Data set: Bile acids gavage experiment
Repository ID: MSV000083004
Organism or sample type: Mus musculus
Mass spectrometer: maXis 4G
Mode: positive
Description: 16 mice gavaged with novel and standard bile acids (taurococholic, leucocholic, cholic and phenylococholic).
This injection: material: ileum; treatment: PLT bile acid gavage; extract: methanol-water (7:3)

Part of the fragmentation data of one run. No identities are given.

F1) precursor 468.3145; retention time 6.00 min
strong (>30%): 184.0780
medium (5-30%): 104.1137 125.0052 184.0519 185.0811 285.2509
weak (<5%): 124.9823

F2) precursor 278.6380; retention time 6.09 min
strong (>30%): 184.0739
medium (5-30%): 93.9865 104.1094 112.9913 125.0001 131.0018 149.0129 163.0153 166.0655 169.9354 185.0862 190.9650 198.9703 203.9418 213.9236 216.9777 228.9732 231.9350

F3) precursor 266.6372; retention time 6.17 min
strong (>30%): 104.1116 184.0743 190.9673 216.9780
medium (5-30%): 86.1023 112.9964 125.0049 131.0049 136.9356 149.0142 163.0247 163.9599 167.0227 172.9499 180.9592 198.9731 210.9699 228.9823

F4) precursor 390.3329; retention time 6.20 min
strong (>30%): 91.0596 298.2737 299.2716
medium (5-30%): 109.0686 149.0761 184.0811 196.9482 210.9244 271.9305 281.3345 296.9186 300.2843 307.0233 314.8568 331.9703 386.8730

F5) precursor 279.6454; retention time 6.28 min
strong (>30%): 125.0028 184.0744
medium (5-30%): 86.1017 104.1098 136.9356 149.0150 162.9465 165.0106 166.0629 172.9516 181.0271 185.0792 190.9657 198.9690 216.9791 228.9789 240.0994
weak (<5%): 154.9451

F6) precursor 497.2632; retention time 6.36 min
strong (>30%): 184.0740 457.2281
medium (5-30%): 337.2763 439.2195 458.2328 473.1923 479.1862 495.3245
weak (<5%): 118.0665 176.9931 195.0057 238.1129 278.6963 361.2574 377.2648 475.2047 494.3130

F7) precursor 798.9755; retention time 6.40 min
strong (>30%): 104.1106 520.3368 542.3198
medium (5-30%): 105.1144 184.0747 483.2448 502.3089 521.3310 543.3208 544.3415 545.3422 566.3167 568.3297
weak (<5%): 534.3429 546.3444 779.8517

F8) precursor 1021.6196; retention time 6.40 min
strong (>30%): 104.1118 520.3376 542.3206 544.3369
medium (5-30%): 184.0752 483.2468 521.3433 522.3289 543.3182 545.3436 546.3452 566.3257 567.3177 568.3345 590.3092
weak (<5%): 86.1020 460.2643 502.3235

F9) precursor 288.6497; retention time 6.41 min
strong (>30%): 125.0016 184.0737
medium (5-30%): 86.1003 95.0890 104.1118 136.9344 190.9626 192.9552 198.9659 210.9719 214.9414 216.9765 228.9800 237.9943 240.0994 255.9993 257.0106 270.9666

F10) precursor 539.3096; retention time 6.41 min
strong (>30%): 104.1112 483.2476
medium (5-30%): 146.9844 184.0777 337.2718 473.1997 484.2547 502.3248
weak (<5%): 105.1152

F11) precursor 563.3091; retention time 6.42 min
strong (>30%): 104.1109 507.2476
medium (5-30%): 105.1146 184.0746 473.1955 508.2497 520.3345
weak (<5%): 86.0991 240.0970 361.2704 502.3173 503.1897 521.1913 531.2501

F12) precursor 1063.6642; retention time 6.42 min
strong (>30%): 104.1126 520.3351 542.3207 543.3174 544.3355
medium (5-30%): 104.0926 105.1143 140.0667 184.0714 483.2508 502.3296 521.3492 545.3453 566.3248 567.3121 590.3160 1061.6589 1063.6700

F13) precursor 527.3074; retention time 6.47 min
strong (>30%): 104.1108 184.0744 240.0992 313.2704
medium (5-30%): 146.9853 185.0814 257.2449 337.2708 385.2713 386.2764 387.2946 459.2450 471.2470 474.1967 478.3321 483.2450 502.3318 518.3196

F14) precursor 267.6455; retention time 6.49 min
strong (>30%): 184.0740 190.9663 216.9771 240.0987
medium (5-30%): 95.0888 98.9886 104.1116 105.1139 118.9197 125.0041 131.0016 136.9309 149.0163 172.9522 180.9579 185.0778 198.9711 228.9796

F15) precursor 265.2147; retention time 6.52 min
strong (>30%): 136.9335 172.9529 190.9618
medium (5-30%): 104.1119 118.9258 154.9420 208.9733
weak (<5%): 92.0592 117.0745 120.9378 133.0585 162.9479 176.8985 177.9033 192.9554 198.9653 217.9897 228.9830

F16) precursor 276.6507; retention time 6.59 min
strong (>30%): 104.1113 184.0736 216.9773
medium (5-30%): 118.9269 125.0014 131.0041 172.9558 180.9598 185.0760 190.9625 198.9667 203.9371 228.9764 229.9822 237.9918 244.0216 246.9938 256.0014

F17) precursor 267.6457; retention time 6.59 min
strong (>30%): 104.1109 184.0741
medium (5-30%): 86.1024 112.9942 125.0020 131.0036 136.9307 149.0135 154.9421 162.9475 163.0165 167.0254 172.9526 185.0796 190.9624 198.9675 216.9773 228.9777

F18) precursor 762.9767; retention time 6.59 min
strong (>30%): 104.1111 518.3185
medium (5-30%): 459.2466 496.3364 515.3138 519.3234 762.9802
weak (<5%): 105.1135 478.3212 497.3370 515.8134 516.3129 520.3278

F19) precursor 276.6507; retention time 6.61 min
strong (>30%): 104.1095 184.0729 216.9782
medium (5-30%): 86.1031 125.0009 131.0029 149.0103 154.9419 162.9456 167.0176 172.9512 190.9586 198.9650 213.9317 214.9411 228.9779 230.9868 255.9964

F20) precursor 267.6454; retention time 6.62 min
strong (>30%): 104.1105 184.0732 190.9642 216.9789
medium (5-30%): 86.1026 112.9932 125.0036 131.0036 136.9330 149.0140 162.9481 167.0241 172.9534 180.9602 192.9606 198.9694 210.9689 228.9769

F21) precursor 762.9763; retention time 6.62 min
strong (>30%): 104.1109 518.3164
medium (5-30%): 184.0732 459.2388 496.3341 519.3198 520.3174 762.9714
weak (<5%): 105.1164 184.0547

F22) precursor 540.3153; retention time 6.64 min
strong (>30%): 104.1115 146.9832 184.0742 339.2893 483.2476 485.2588
medium (5-30%): 109.1042 240.0979 241.1075 302.0758 478.3380 479.3270 485.2216 489.4901 496.3402 497.2509 499.2164 502.2919

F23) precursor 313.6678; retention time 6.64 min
strong (>30%): 104.1097 184.0730
medium (5-30%): 123.1168 125.0036 131.0052 149.0168 163.0178 167.0266 172.9532 185.0791 190.9679 193.0275 198.9693 216.9815 228.9763 240.0956 244.0272 311.1808

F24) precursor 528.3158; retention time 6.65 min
strong (>30%): 104.1112 184.0745
medium (5-30%): 185.0780 186.0807 195.0036 240.1001 313.2759 337.2686 339.2910 387.2867 388.2916 459.2452 460.2446 475.2065 483.2408 485.2639 518.3241 528.3179

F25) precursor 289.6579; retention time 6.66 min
strong (>30%): 184.0751
medium (5-30%): 104.1129 125.0031 131.0051 162.9457 167.0243 172.9559 174.9847 177.0357 183.0348 190.9639 195.0670 214.9451 216.9786 228.9800 240.0987 246.9909 256.0027

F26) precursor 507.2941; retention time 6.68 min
strong (>30%): 104.1107 184.0745 337.2724 475.2105 496.3423
medium (5-30%): 185.0798 338.2779 339.2779 363.2865 457.2015 461.2518 473.1757 476.2141 478.2724 478.3207 493.2237 497.3382
weak (<5%): 476.7664

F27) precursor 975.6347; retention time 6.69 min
strong (>30%): 496.3379
medium (5-30%): 104.1114 184.0726 478.3288 497.3420 498.3429
weak (<5%): 339.2874 480.3048 502.2858

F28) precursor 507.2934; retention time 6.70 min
strong (>30%): 104.1115 184.0747 337.2730 339.2876 475.2099
medium (5-30%): 121.1097 155.0105 246.9874 271.9835 338.2737 457.2049 459.2484 461.2549 476.2134 478.3294 493.2206 496.3358 497.3503

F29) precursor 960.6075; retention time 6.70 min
strong (>30%): 339.2873 480.3058
medium (5-30%): 340.2922 462.2955 481.3084 482.3135
weak (<5%): 419.2534 463.2994

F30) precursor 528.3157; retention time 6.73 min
strong (>30%): 104.1115 184.0739
medium (5-30%): 185.0769 186.0801 195.0052 240.1034 337.2581 339.2903 340.2876 389.2998 459.2445 475.2015 478.3283 504.3345 505.3513 522.3603 525.3622 528.3218

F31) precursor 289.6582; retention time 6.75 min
strong (>30%): 104.1127 125.0027 184.0742 214.9413 256.0006 274.0120
medium (5-30%): 86.1019 112.9961 131.0038 181.0267 185.0752 188.9231 216.9792 228.9750 232.9486 237.9982 240.1012 252.9563

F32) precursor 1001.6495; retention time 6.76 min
strong (>30%): 522.3531
medium (5-30%): 104.1115 184.0737 523.3581 524.3622 544.3329
weak (<5%): 545.3351

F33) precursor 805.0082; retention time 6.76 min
strong (>30%): 104.1110 544.3335 545.3348
medium (5-30%): 184.0753 485.2656 522.3530 523.3624 546.3439
weak (<5%): 504.3307 542.3188

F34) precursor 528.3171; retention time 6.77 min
strong (>30%): 104.1112 184.0764
medium (5-30%): 105.1159 109.1035 173.0227 185.0775 186.0786 262.0194 338.2647 339.2859 389.3016 465.2024 478.3287 504.3383 523.3492 525.3669 526.2969 528.3156

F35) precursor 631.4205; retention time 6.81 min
strong (>30%): 335.1903 336.1869 353.1961
medium (5-30%): 104.1106 145.0347 195.0937 195.1131 228.0206 317.1743 331.2222 339.2856 351.1685 354.2076 358.1917 371.2045 376.2192 475.2030 485.2535

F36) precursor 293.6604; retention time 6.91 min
strong (>30%): 104.1100 184.0737
medium (5-30%): 86.1016 95.0873 109.1055 112.9935 125.0053 131.0042 136.9306 180.9628 181.0311 190.9643 198.9688 216.9786 228.9804 240.0335 244.0244 258.0458

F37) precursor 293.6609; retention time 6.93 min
strong (>30%): 104.1113 184.0742
medium (5-30%): 86.1011 112.9972 125.0022 131.0046 136.9349 149.0132 154.9431 162.9484 167.0258 172.9503 190.9615 210.9657 216.9799 228.9780 255.1246 259.0535

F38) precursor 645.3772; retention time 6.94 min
strong (>30%): 188.0914 341.3025 560.3345
medium (5-30%): 95.0711 122.0640 134.0642 140.0726 152.0724 155.0134 170.0856 206.1034 220.0352 294.0789 342.3068 343.3035 542.3172 561.3318 608.3553

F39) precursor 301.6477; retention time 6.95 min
strong (>30%): 91.0579 212.2353
medium (5-30%): 92.0647 104.1112 117.0718 125.0000 129.0794 131.0886 133.1077 159.1208 173.1304 184.0742 190.9635 210.9636 211.1458 216.9792 228.9747 240.0962

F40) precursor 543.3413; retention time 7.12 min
strong (>30%): 146.9834 341.3036 487.2749
medium (5-30%): 86.1002 104.1095 184.0759 240.0965 342.3089 485.2594 488.2802
weak (<5%): 164.9940 339.2905

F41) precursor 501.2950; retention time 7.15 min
strong (>30%): 461.2619
medium (5-30%): 341.3045 443.2511 462.2641
weak (<5%): 120.9695 477.2325

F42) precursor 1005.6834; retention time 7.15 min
strong (>30%): 184.0742 524.3672 525.3715 526.2870
medium (5-30%): 104.1127 185.0779 341.3024 464.3202 465.2199 482.3222 483.3269 504.2980 522.3591 527.2888 1001.5715 1002.6019
weak (<5%): 524.2979 940.5461

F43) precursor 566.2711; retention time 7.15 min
strong (>30%): 477.2270 495.2392
medium (5-30%): 113.0200 137.0573 190.9642 215.9912 228.9778 239.0053 246.9894 254.0093 341.3093 359.2464 459.2159 478.2248 496.2434 513.2581 520.2694 538.2885

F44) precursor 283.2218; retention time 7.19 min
strong (>30%): 136.9314 172.9521 190.9639
medium (5-30%): 104.1123 118.9244 131.0051 154.9381 184.0753 192.9571 193.0448 194.9508 195.0184 195.9673 198.9700 210.9761 216.9789 228.9806 232.9617

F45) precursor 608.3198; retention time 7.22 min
strong (>30%): 104.1113 216.9773 506.2866 562.3131
medium (5-30%): 254.9949 258.9953 286.0336 447.2306 465.2368 477.2249 478.2376 487.2805 503.2383 507.2910 510.7766 546.3510 580.3287 608.3113

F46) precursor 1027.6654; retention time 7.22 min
strong (>30%): 546.3513
medium (5-30%): 104.1105 487.2832 524.3666 547.3550 548.3648
weak (<5%): 525.3739 546.2719

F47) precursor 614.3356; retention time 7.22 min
strong (>30%): 104.1103 487.2745 546.3490
medium (5-30%): 146.9835 152.1063 184.0756 253.1699 254.0014 258.9825 341.3032 352.0490 443.2538 488.2831 514.2724 547.3392 548.3466
weak (<5%): 143.0745 185.0662

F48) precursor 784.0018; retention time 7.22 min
strong (>30%): 104.1113 184.0731 524.3689 546.3507
medium (5-30%): 487.2785 525.3735 526.3710 547.3612
weak (<5%): 104.0870 115.1124

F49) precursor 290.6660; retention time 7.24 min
strong (>30%): 184.0743
medium (5-30%): 102.0935 105.1115 125.0032 135.9273 149.0157 162.9483 163.0162 166.0658 185.0838 190.9639 198.9685 210.9697 213.9542 216.9747 228.9807 256.0157 273.1588

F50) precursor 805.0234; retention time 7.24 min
strong (>30%): 104.1110 546.3508
medium (5-30%): 487.2775 524.3674 525.3707 547.3552
weak (<5%): 184.0751 548.3619 805.0261

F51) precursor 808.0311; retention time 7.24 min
strong (>30%): 104.1113 546.3493
medium (5-30%): 524.3665 547.3548
weak (<5%): 105.1152 184.0712 487.2671 487.2916 525.3760 548.3520

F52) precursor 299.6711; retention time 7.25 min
strong (>30%): 104.1107 184.0758 190.9622 228.9759
medium (5-30%): 112.9947 125.0064 131.0038 136.9323 149.0144 154.9439 167.0241 168.0334 172.9522 180.9550 192.9618 198.9693 216.9777 244.0259

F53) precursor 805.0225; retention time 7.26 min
strong (>30%): 104.1109 524.3680 546.3513
medium (5-30%): 184.0719 487.2899 525.3762 526.3755 547.3480 548.3519
weak (<5%): 309.1971 620.2786 708.2366 805.0125

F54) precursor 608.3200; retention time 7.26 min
strong (>30%): 104.1106 216.9798
medium (5-30%): 146.9874 198.9670 210.9732 240.0955 258.9854 296.0561 341.2334 447.2195 465.2366 477.2350 487.2775 503.2392 506.2864 534.2468 562.3190 608.3126

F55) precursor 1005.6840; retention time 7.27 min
strong (>30%): 104.1111 524.3681
medium (5-30%): 184.0786 482.3231 506.3678 524.4430 525.3680 546.3479
weak (<5%): 176.1586 464.3124 524.5657 526.3736 527.3890 547.3358 547.3782 991.5084

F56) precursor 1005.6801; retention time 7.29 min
strong (>30%): 524.3694 525.3741
medium (5-30%): 104.1116 184.0774 366.1285 421.2443 483.3346 485.2727 506.3527 524.3062 526.3206 546.3502 547.3470 891.0096
weak (<5%): 238.1210 341.3026 464.3044 482.3236

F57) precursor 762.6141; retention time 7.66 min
strong (>30%): 184.0723
medium (5-30%): 125.0052 135.0063 185.0779
weak (<5%): 123.0902 184.0368 440.9267 562.9082

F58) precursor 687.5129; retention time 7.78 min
strong (>30%): 333.2370 334.2402 377.2666
medium (5-30%): 337.2705 378.2675
weak (<5%): 123.0478 134.9929 193.0861 211.0523 331.9909 335.2485 339.1899 363.2466 381.2663

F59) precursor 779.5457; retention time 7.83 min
strong (>30%): 184.0780 401.2602
medium (5-30%): 146.9841 161.0350 184.0047 184.0542 185.0805 278.9017 293.2559 318.9968 340.9640 377.2192 401.1315 401.1574 402.2682 403.2425 425.2307 425.2629

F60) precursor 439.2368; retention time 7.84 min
strong (>30%): 337.2001
medium (5-30%): 98.9695 127.0267 240.2518 313.2542 319.1901 320.1872 338.2044 339.2054 355.2072
weak (<5%): 112.9992 132.9904 181.0826 207.0208 237.1011 263.2117 317.1674 369.1711
